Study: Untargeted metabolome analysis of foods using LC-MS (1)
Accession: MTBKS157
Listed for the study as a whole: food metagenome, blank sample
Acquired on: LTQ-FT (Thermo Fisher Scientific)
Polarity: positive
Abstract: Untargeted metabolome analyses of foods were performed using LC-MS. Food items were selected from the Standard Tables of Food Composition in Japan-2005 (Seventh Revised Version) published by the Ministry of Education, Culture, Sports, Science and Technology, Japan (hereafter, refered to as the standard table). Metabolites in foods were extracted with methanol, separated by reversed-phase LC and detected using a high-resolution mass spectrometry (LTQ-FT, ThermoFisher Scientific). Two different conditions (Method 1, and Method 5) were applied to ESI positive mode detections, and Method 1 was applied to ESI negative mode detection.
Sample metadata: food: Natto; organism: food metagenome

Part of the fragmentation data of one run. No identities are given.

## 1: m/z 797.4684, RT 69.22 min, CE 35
351.2171: 2; 365.3410: 2; 383.3568: 2; 405.4406: 5; 423.3449: 44; 424.2683: 3; 441.2526: 55; 442.2599: 3; 581.4288: 23; 582.4849: 2;
599.2964: 100; 600.4393: 5; 617.0856: 18; 634.9876: 3

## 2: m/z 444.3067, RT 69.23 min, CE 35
301.3644: 22; 327.3154: 58; 328.2812: 9; 398.2958: 26; 399.3702: 4; 426.2746: 100; 427.2749: 17

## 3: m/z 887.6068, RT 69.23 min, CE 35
375.9296: 10; 387.6627: 12; 504.9651: 12; 515.6648: 19; 529.1800: 14; 547.3015: 31; 604.1708: 13; 605.3834: 12; 616.5874: 10; 631.6143: 18;
643.3388: 10; 659.4067: 10; 661.9375: 14; 677.6774: 13; 701.3052: 12; 710.9818: 40; 714.7350: 10; 720.4518: 10; 721.8353: 12; 732.3845: 10;
742.0994: 11; 749.1950: 14; 769.1577: 14; 773.9177: 14; 775.9579: 16; 794.9373: 36; 824.4216: 20; 830.5432: 20; 831.4764: 52; 834.9707: 11;
845.5264: 10; 847.9139: 34; 849.5740: 23; 851.2471: 100; 869.2112: 56; 873.0128: 18

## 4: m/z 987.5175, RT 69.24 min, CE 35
583.3901: 30; 595.5393: 44; 610.5223: 72; 625.6135: 36; 643.1252: 39; 666.8737: 44; 680.0502: 60; 767.4905: 27; 776.6355: 28; 785.7167: 41;
792.5176: 52; 793.8445: 66; 796.7172: 29; 799.6405: 63; 807.1990: 48; 809.6583: 39; 822.4137: 36; 823.5101: 34; 840.9263: 95; 841.7126: 48;
856.5017: 55; 872.4795: 41; 875.1135: 59; 897.6180: 100; 905.8119: 30; 906.8092: 41; 917.9830: 88; 922.5970: 34; 932.2616: 52; 939.3903: 75;
967.0227: 62; 969.3882: 40; 970.0190: 56; 971.7019: 36; 973.1854: 44; 977.8563: 41

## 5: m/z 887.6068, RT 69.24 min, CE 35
357.3630: 58; 437.1010: 34; 459.9598: 41; 503.8349: 22; 529.3156: 17; 541.1141: 16; 547.6129: 29; 548.2907: 24; 598.3157: 21; 625.2175: 28;
641.6259: 25; 653.6762: 26; 723.3944: 50; 725.5482: 17; 731.6858: 46; 757.5077: 31; 758.4752: 26; 765.9909: 100; 778.8985: 52; 783.7097: 21;
787.4001: 62; 791.4006: 25; 805.4183: 53; 815.5772: 29; 824.5523: 79; 829.7040: 25; 842.4767: 31; 846.2234: 22; 851.0996: 22; 852.2381: 26;
853.1262: 19; 860.2250: 49; 870.2565: 74; 871.7318: 58; 875.9269: 68; 883.2701: 24

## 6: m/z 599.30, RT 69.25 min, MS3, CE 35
189.0851: 6; 190.8996: 4; 201.2910: 8; 202.9919: 6; 205.0712: 3; 217.0588: 6; 247.3180: 7; 299.4700: 8; 379.2276: 2; 380.9570: 8;
405.4714: 20; 421.0112: 3; 423.3670: 56; 441.2689: 35; 443.1090: 4; 461.3623: 3; 501.6499: 3; 506.9057: 7; 519.7305: 5; 581.3989: 100

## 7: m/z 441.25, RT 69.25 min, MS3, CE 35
186.9968: 4; 195.3882: 3; 207.0452: 11; 213.4237: 11; 227.2577: 5; 231.2382: 11; 233.0234: 3; 241.1985: 5; 245.2028: 6; 255.2295: 4;
269.2416: 3; 283.3487: 3; 301.3234: 12; 321.2283: 6; 365.4180: 6; 383.4549: 2; 397.2484: 6; 405.4384: 16; 411.4396: 12; 423.3695: 100

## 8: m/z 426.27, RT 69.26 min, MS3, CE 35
240.3312: 2; 268.2040: 11; 286.2328: 79; 327.3016: 6; 380.2808: 26; 398.2309: 100; 408.2834: 11

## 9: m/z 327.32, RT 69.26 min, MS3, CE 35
98.0211: 20; 143.1166: 7; 187.0589: 100; 237.2411: 15; 238.2684: 3; 255.2034: 92

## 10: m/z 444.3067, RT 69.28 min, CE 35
301.3137: 26; 302.3154: 18; 327.2928: 62; 328.2439: 52; 398.2830: 20; 399.3517: 37; 426.3215: 91; 427.3904: 100

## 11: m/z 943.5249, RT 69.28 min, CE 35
309.0300: 18; 328.9737: 31; 355.1142: 12; 355.9394: 35; 423.4875: 20; 499.2068: 17; 634.3549: 19; 669.6096: 29; 681.3201: 63; 683.5552: 14;
697.6537: 20; 709.5385: 16; 724.9479: 26; 736.7515: 23; 741.6602: 22; 763.3553: 38; 789.5732: 19; 796.9831: 31; 797.6019: 13; 799.3090: 32;
807.4258: 15; 824.5692: 28; 825.4479: 47; 826.1987: 21; 840.8574: 19; 877.2142: 35; 884.8110: 63; 896.3419: 13; 898.3159: 43; 907.9229: 100;
911.2664: 23; 916.7164: 13; 918.5735: 15; 925.8878: 20; 929.2740: 30; 934.0639: 12

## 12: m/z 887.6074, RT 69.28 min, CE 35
378.8704: 26; 401.4339: 35; 425.6779: 15; 457.1231: 28; 460.4589: 36; 468.0710: 18; 526.9026: 24; 528.3613: 21; 547.1907: 50; 551.4026: 32;
650.3977: 15; 652.1713: 44; 732.6741: 25; 738.4167: 64; 742.6066: 15; 764.2933: 12; 767.8109: 43; 770.6557: 25; 771.7403: 13; 774.0278: 84;
780.8492: 27; 797.0930: 24; 808.1606: 41; 809.8516: 49; 821.5272: 22; 824.3381: 14; 837.5223: 13; 840.8118: 21; 847.3139: 18; 851.3843: 96;
854.0841: 24; 861.1880: 20; 865.2247: 24; 868.4285: 19; 869.4343: 100; 880.3909: 35

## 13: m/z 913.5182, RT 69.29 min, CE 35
348.2159: 26; 393.3333: 9; 403.4722: 18; 408.3340: 20; 426.4347: 17; 510.4739: 6; 577.9155: 49; 579.4213: 13; 597.4560: 26; 651.6991: 14;
680.6382: 46; 689.7849: 14; 706.3897: 14; 731.9462: 44; 734.3836: 11; 766.7186: 42; 799.6719: 21; 813.9947: 33; 836.0447: 11; 851.4743: 22;
869.7308: 100; 886.7623: 36; 894.6500: 33; 895.5510: 27; 898.0751: 27; 904.2455: 57

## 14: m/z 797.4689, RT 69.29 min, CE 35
246.2959: 4; 391.3532: 6; 405.2790: 9; 407.7936: 8; 423.4367: 20; 425.3466: 26; 441.2037: 19; 442.1021: 14; 443.1949: 33; 565.3461: 7;
581.4371: 5; 582.2505: 6; 583.5117: 21; 599.5920: 9; 600.3648: 59; 601.3856: 100; 618.3375: 6; 619.2789: 18; 620.8707: 4; 636.0468: 5;
638.6001: 5; 656.1820: 14; 657.8384: 4; 660.9190: 4; 663.7286: 13; 686.5334: 6; 713.2429: 6; 716.7953: 7; 723.6772: 5; 754.9068: 4;
764.1425: 9; 770.0750: 6; 773.7269: 12; 781.4617: 43; 783.2258: 6; 790.1458: 12

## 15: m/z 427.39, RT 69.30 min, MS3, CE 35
268.2841: 5; 269.2547: 5; 286.2792: 34; 287.1870: 44; 328.3626: 4; 381.3475: 34; 399.2757: 100; 409.2422: 9

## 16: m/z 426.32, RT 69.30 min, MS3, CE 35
268.1736: 9; 286.2856: 75; 327.3275: 6; 380.3887: 30; 398.2417: 100; 408.2199: 10

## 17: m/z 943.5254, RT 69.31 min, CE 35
313.2417: 14; 498.3196: 33; 500.2734: 52; 552.4177: 18; 599.3618: 25; 617.1650: 18; 620.5915: 15; 626.5266: 23; 653.2869: 21; 654.5364: 12;
697.7949: 11; 699.0963: 12; 706.7598: 20; 709.4965: 76; 731.4652: 26; 758.0880: 19; 795.5121: 29; 797.5933: 18; 799.4495: 41; 800.3618: 31;
824.9186: 31; 825.6889: 20; 826.5327: 100; 832.4924: 21; 843.4678: 12; 852.8453: 39; 861.4726: 19; 867.2431: 41; 880.4487: 61; 883.8516: 24;
885.4615: 31; 889.5274: 19; 902.3361: 36; 907.6588: 21; 924.6662: 40; 925.5510: 47

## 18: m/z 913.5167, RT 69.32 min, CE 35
254.1511: 22; 325.9050: 41; 445.3763: 28; 466.5547: 18; 468.5505: 17; 498.2756: 25; 527.2324: 25; 531.0224: 17; 551.6010: 26; 597.7250: 43;
634.4295: 23; 638.6371: 23; 653.6227: 18; 669.3557: 24; 681.1149: 52; 683.4886: 40; 713.6129: 27; 764.5120: 16; 767.1617: 71; 768.5821: 43;
769.2444: 25; 778.2604: 60; 780.1315: 36; 798.6824: 45; 812.7338: 32; 813.8984: 43; 832.3980: 20; 849.3774: 18; 866.4915: 42; 870.0782: 23;
884.0132: 37; 886.5472: 31; 892.7803: 59; 894.7607: 100; 895.6288: 69; 899.6574: 27

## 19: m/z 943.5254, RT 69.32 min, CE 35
355.0890: 42; 455.7281: 16; 481.4769: 33; 497.4415: 41; 499.1556: 21; 500.2347: 17; 531.8577: 35; 573.5607: 13; 583.9072: 41; 594.4841: 14;
618.5662: 17; 683.8123: 29; 694.4474: 51; 709.6420: 28; 710.3938: 69; 716.8969: 27; 721.9177: 10; 732.7517: 19; 764.2397: 39; 772.5316: 41;
778.2376: 31; 781.4297: 22; 795.4033: 26; 801.2133: 22; 813.1346: 21; 821.3154: 18; 827.1990: 51; 831.3766: 19; 836.9891: 38; 843.5961: 13;
848.0709: 20; 855.5745: 26; 863.0273: 17; 885.9586: 44; 926.4976: 100; 927.2101: 46

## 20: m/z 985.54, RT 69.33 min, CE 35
453.1376: 28; 461.2233: 34; 525.4844: 27; 528.1932: 28; 594.4302: 22; 599.1411: 32; 603.2753: 20; 612.3630: 23; 635.1562: 18; 640.8167: 27;
649.3351: 17; 654.4551: 13; 659.4282: 26; 698.8322: 19; 735.6085: 19; 740.4020: 20; 741.5469: 39; 751.8047: 23; 817.6737: 17; 827.5238: 20;
838.8970: 32; 841.0797: 25; 842.6001: 22; 853.6183: 34; 872.0693: 60; 882.9489: 33; 884.9319: 29; 889.1564: 26; 890.0463: 55; 922.1088: 70;
929.1053: 24; 941.2708: 17; 947.4962: 28; 956.7346: 26; 963.7449: 25; 967.4062: 100

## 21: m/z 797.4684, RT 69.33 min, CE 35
282.0614: 5; 371.4268: 5; 386.1907: 6; 406.2607: 5; 407.2977: 8; 412.2064: 7; 423.2435: 13; 424.3497: 28; 425.2375: 29; 441.5247: 41;
442.4388: 34; 443.4289: 20; 489.7408: 12; 556.5906: 6; 581.4888: 5; 582.7318: 14; 583.5696: 6; 588.8761: 6; 595.2448: 7; 599.3698: 36;
600.4595: 67; 601.2669: 100; 602.0121: 5; 612.9233: 9; 619.2088: 24; 668.5903: 11; 682.4940: 6; 686.3145: 6; 727.7887: 13; 733.2357: 9;
737.0554: 7; 742.0253: 9; 748.0007: 10; 760.5422: 8; 762.5226: 6; 781.5831: 13

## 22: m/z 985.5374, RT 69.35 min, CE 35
359.2717: 23; 454.5296: 27; 534.2031: 28; 537.1837: 32; 577.4420: 21; 599.7776: 22; 629.4012: 31; 635.3011: 33; 666.3522: 28; 709.6215: 40;
732.2775: 32; 755.5115: 35; 771.1704: 33; 800.8774: 31; 804.7194: 42; 820.2852: 56; 821.0641: 57; 837.7783: 66; 855.0763: 67; 856.2347: 22;
868.5310: 49; 869.5177: 32; 870.4172: 21; 885.7117: 21; 886.4719: 60; 900.9974: 85; 904.1736: 31; 911.4879: 33; 926.9240: 41; 935.8229: 25;
940.5500: 100; 941.4628: 45; 949.6605: 28; 963.6140: 38; 966.4697: 69; 967.6344: 84

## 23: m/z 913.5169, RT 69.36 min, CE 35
294.2217: 10; 418.0620: 14; 426.2979: 8; 438.4768: 46; 444.4464: 43; 472.4319: 10; 499.3680: 50; 602.4710: 16; 612.7962: 12; 671.3463: 28;
685.1525: 28; 691.2208: 28; 699.5247: 11; 705.2631: 15; 720.7194: 33; 732.7866: 19; 751.1641: 35; 769.6019: 10; 777.3032: 10; 795.4874: 66;
801.2763: 9; 825.9622: 11; 854.8297: 43; 861.6572: 100; 867.6256: 33; 869.3577: 22; 877.7747: 25; 879.7335: 13; 883.6741: 33; 888.0853: 41;
888.7349: 11; 894.5639: 16; 895.5905: 49; 897.7006: 39

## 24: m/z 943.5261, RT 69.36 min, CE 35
354.2111: 44; 372.9478: 18; 396.3535: 19; 412.3098: 24; 427.6852: 18; 470.1874: 59; 499.2926: 18; 594.5453: 23; 613.6407: 32; 640.6108: 49;
682.5781: 32; 710.4854: 25; 716.3113: 23; 732.7213: 28; 738.7321: 30; 742.5321: 37; 745.7116: 25; 758.7830: 19; 774.8199: 36; 785.6166: 25;
800.6386: 48; 807.3251: 25; 814.5844: 77; 827.3546: 78; 831.6890: 56; 855.9230: 75; 864.1362: 33; 865.8913: 67; 882.4556: 28; 885.2386: 39;
912.2220: 64; 916.7952: 23; 926.4183: 100; 929.5402: 26; 930.5346: 30; 932.1152: 43

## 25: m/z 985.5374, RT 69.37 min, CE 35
403.6630: 25; 486.5209: 13; 511.9285: 17; 599.6335: 11; 658.3535: 21; 686.6473: 21; 693.7028: 11; 707.1459: 10; 721.6154: 20; 739.7064: 12;
741.0336: 13; 770.7520: 50; 771.9662: 12; 787.2137: 7; 798.2128: 13; 816.0988: 7; 838.5469: 68; 839.6266: 10; 842.2227: 22; 849.5577: 10;
850.2448: 45; 871.0115: 15; 872.6823: 16; 873.7389: 16; 880.1805: 18; 897.6899: 19; 920.7354: 70; 932.8027: 37; 947.0104: 18; 951.6317: 16;
952.6577: 12; 959.8759: 32; 965.4727: 10; 967.4421: 30; 968.6790: 100; 969.9080: 9

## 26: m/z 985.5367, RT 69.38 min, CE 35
386.1403: 39; 552.0034: 28; 553.2810: 16; 569.4279: 23; 571.2197: 28; 592.3206: 33; 599.5910: 26; 617.4889: 18; 672.2467: 23; 746.4355: 19;
755.7719: 26; 780.4817: 16; 785.8556: 19; 800.7723: 19; 803.6471: 21; 815.3009: 34; 817.9515: 48; 836.6407: 19; 842.6582: 19; 847.2256: 22;
855.5618: 17; 885.6659: 44; 898.1779: 22; 902.0476: 54; 912.2145: 18; 917.1467: 73; 920.6189: 45; 923.5585: 17; 928.4750: 48; 932.5865: 18;
941.3632: 90; 951.9254: 100; 955.7402: 89; 964.6516: 71; 965.9576: 43; 966.8060: 58

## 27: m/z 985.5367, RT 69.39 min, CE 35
441.4583: 24; 479.3506: 43; 594.2904: 34; 599.6093: 49; 600.2488: 29; 629.7811: 20; 632.2501: 21; 635.3927: 20; 670.3489: 29; 712.1398: 47;
718.6552: 35; 727.3708: 25; 748.2231: 35; 772.4814: 47; 788.1893: 21; 794.4272: 26; 797.4955: 54; 800.2827: 19; 805.4788: 42; 838.7004: 27;
839.4508: 42; 840.5828: 19; 844.3724: 35; 866.3656: 41; 872.8099: 50; 876.2048: 28; 883.7886: 22; 893.2826: 25; 911.9520: 25; 931.1638: 44;
933.2836: 28; 938.2172: 30; 949.0437: 37; 963.5221: 23; 968.2336: 100; 969.3508: 44

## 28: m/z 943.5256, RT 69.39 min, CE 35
353.0496: 9; 442.4698: 6; 485.7100: 60; 554.2582: 34; 565.8323: 23; 583.2370: 83; 587.6228: 16; 588.3990: 51; 599.0744: 22; 610.5410: 19;
617.8309: 21; 620.2483: 19; 654.6999: 17; 686.1597: 21; 763.1270: 15; 782.6992: 17; 801.5218: 15; 826.3509: 14; 827.5175: 100; 830.8184: 57;
838.7277: 10; 846.8217: 26; 853.9002: 72; 864.7269: 19; 870.1583: 56; 898.3574: 30; 916.3123: 44; 925.8835: 35

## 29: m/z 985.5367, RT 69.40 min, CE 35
362.1068: 30; 439.1062: 23; 475.3349: 37; 482.2499: 39; 506.5688: 70; 554.5171: 42; 581.6638: 40; 620.4039: 40; 673.4769: 27; 697.2877: 54;
701.5453: 54; 718.9188: 74; 748.4183: 42; 765.5997: 33; 775.3099: 41; 788.8756: 71; 797.2510: 42; 867.1052: 27; 871.5249: 86; 874.6343: 33;
878.6658: 70; 880.3069: 32; 887.6753: 48; 896.3481: 55; 899.7054: 23; 919.9717: 36; 922.8796: 100; 925.8171: 33; 928.8900: 63; 931.5378: 89;
943.3916: 83; 947.8195: 79; 968.5137: 56; 969.4175: 66; 971.0575: 38; 972.1643: 57

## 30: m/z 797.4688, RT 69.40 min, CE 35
285.3530: 7; 367.3841: 6; 424.3144: 17; 425.2601: 9; 441.4922: 47; 442.3738: 23; 443.3876: 10; 453.3500: 5; 463.3470: 4; 486.2010: 5;
494.1413: 7; 509.4950: 5; 540.3920: 5; 547.3791: 5; 563.3076: 9; 567.5680: 4; 583.5550: 12; 599.3137: 18; 600.2919: 100; 601.2870: 74;
601.8940: 5; 616.9180: 10; 618.1486: 7; 619.1105: 7; 667.2816: 5; 669.3404: 6; 678.0546: 5; 686.5368: 6; 697.2930: 4; 699.0044: 5;
711.3516: 5; 739.5840: 12; 748.1345: 4; 753.4128: 7; 767.5418: 5; 781.6761: 11

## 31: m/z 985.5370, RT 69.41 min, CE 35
487.7044: 28; 492.4841: 46; 511.7734: 30; 600.3766: 42; 617.1492: 26; 634.3046: 9; 657.4985: 47; 773.1649: 27; 806.4293: 14; 928.1824: 13;
943.7494: 30; 946.0803: 36; 963.7821: 10; 968.0537: 100

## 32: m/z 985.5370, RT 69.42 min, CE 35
503.4624: 24; 561.0590: 38; 582.0790: 32; 582.7001: 54; 600.4796: 40; 629.3255: 24; 649.1540: 77; 679.0364: 60; 683.0418: 46; 706.4247: 37;
741.2537: 34; 743.5865: 61; 753.5027: 29; 795.5525: 71; 797.4070: 100; 799.2162: 47; 807.3530: 29; 817.6483: 35; 823.6183: 32; 851.3925: 32;
856.5879: 24; 889.3191: 29; 890.4628: 30; 893.7467: 90; 896.8556: 39; 903.2047: 100; 905.4731: 33; 923.9010: 34; 929.3529: 44; 943.9685: 32;
946.6273: 75; 951.1514: 23; 953.5940: 24; 966.1025: 68; 968.4100: 28; 975.7031: 30

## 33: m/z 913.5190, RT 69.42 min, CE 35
275.2077: 19; 427.3806: 14; 456.2830: 12; 462.1514: 13; 482.2485: 15; 491.0851: 12; 568.3184: 15; 636.2640: 19; 638.2237: 8; 647.3836: 31;
668.0485: 20; 678.5920: 8; 711.0488: 14; 741.3491: 27; 749.1990: 15; 762.6515: 16; 771.1270: 9; 782.4493: 17; 783.5605: 14; 791.8079: 12;
796.4191: 10; 801.3641: 13; 801.9711: 10; 804.9077: 29; 817.6745: 10; 836.8585: 12; 838.3198: 16; 846.1389: 15; 848.5467: 34; 853.2231: 13;
878.4899: 30; 887.3065: 26; 893.7496: 26; 895.6890: 27; 896.5208: 100; 899.8721: 18

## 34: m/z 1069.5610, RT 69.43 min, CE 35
396.9665: 7; 575.1781: 16; 631.1885: 49; 636.4896: 36; 700.3882: 11; 881.1639: 17; 903.0616: 30; 914.9281: 18; 947.7384: 22; 982.7476: 26;
992.4958: 100; 1006.1050: 20; 1023.5856: 19; 1034.1115: 15; 1050.7864: 22; 1051.7058: 18

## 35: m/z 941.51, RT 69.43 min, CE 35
320.1561: 16; 346.7716: 12; 405.3730: 18; 482.8093: 22; 498.3370: 96; 576.6948: 15; 588.2983: 28; 597.9483: 22; 681.3643: 8; 697.1140: 13;
707.6524: 9; 712.3022: 44; 757.7504: 28; 780.6554: 7; 783.4564: 20; 785.8873: 18; 790.0944: 11; 798.3364: 33; 824.3970: 16; 829.5224: 16;
833.5214: 100; 835.1219: 8; 842.8341: 39; 843.7811: 9; 852.5722: 12; 859.2336: 23; 922.4103: 13; 923.4166: 22

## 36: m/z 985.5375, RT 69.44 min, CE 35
488.3592: 9; 491.3595: 10; 546.2617: 17; 577.6710: 12; 591.4683: 9; 600.2674: 8; 605.4676: 11; 620.8681: 9; 628.7698: 12; 636.7007: 11;
639.2210: 23; 657.7574: 35; 708.8865: 15; 715.8311: 14; 727.2354: 17; 745.0114: 27; 781.2870: 21; 782.9331: 22; 806.5613: 10; 849.0369: 16;
871.2267: 20; 877.0347: 19; 879.9712: 16; 900.3241: 23; 904.8527: 25; 911.8654: 9; 941.6469: 9; 943.4023: 100; 947.8062: 15; 949.2319: 12;
950.4504: 23; 952.2137: 54; 955.9624: 40; 968.8384: 47; 969.4825: 37; 974.9800: 18

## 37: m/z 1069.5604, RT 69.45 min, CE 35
512.0503: 27; 529.1458: 18; 535.1089: 19; 542.5118: 23; 601.2275: 25; 606.4653: 23; 703.0131: 13; 729.3005: 11; 827.3191: 14; 866.8828: 44;
881.5802: 44; 893.7538: 12; 903.6779: 31; 907.5372: 11; 910.5671: 28; 940.0481: 14; 985.5709: 30; 987.3079: 52; 993.0681: 21; 996.6980: 71;
1007.0242: 9; 1014.8767: 13; 1015.6772: 14; 1025.1262: 73; 1034.0072: 25; 1039.4592: 52; 1048.5251: 100; 1052.7435: 39

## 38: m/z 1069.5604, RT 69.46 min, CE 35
486.5244: 30; 774.6460: 22; 775.5494: 11; 800.6028: 50; 816.4828: 21; 841.3007: 7; 890.5583: 20; 954.7279: 39; 1014.0947: 36; 1051.7212: 100;
1053.2776: 7

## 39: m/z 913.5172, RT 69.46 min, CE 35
355.2136: 16; 469.4823: 9; 484.0019: 12; 594.6230: 13; 634.3363: 9; 646.7220: 20; 647.3831: 19; 670.6652: 17; 676.1097: 21; 684.2241: 11;
700.5997: 22; 707.9052: 28; 710.6406: 18; 716.6099: 10; 728.6545: 16; 743.5493: 22; 750.1693: 11; 751.7134: 11; 775.9484: 32; 783.4623: 15;
802.9709: 37; 810.3660: 22; 811.3922: 11; 812.3330: 25; 816.0266: 15; 825.5720: 35; 835.6562: 29; 839.1869: 42; 843.4883: 9; 853.1301: 21;
866.9304: 31; 879.8868: 23; 892.0704: 23; 896.4175: 24; 902.1671: 100; 905.8384: 23

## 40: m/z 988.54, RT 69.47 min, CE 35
354.3454: 9; 388.3200: 10; 393.7990: 6; 555.3464: 21; 570.3766: 27; 659.3455: 10; 688.4124: 9; 692.5235: 9; 698.4599: 9; 730.0956: 8;
776.6332: 14; 779.4698: 5; 782.8372: 11; 786.3782: 19; 824.2505: 23; 864.5145: 31; 873.1185: 8; 897.7515: 36; 925.5175: 45; 934.5690: 12;
944.1370: 4; 974.9080: 100
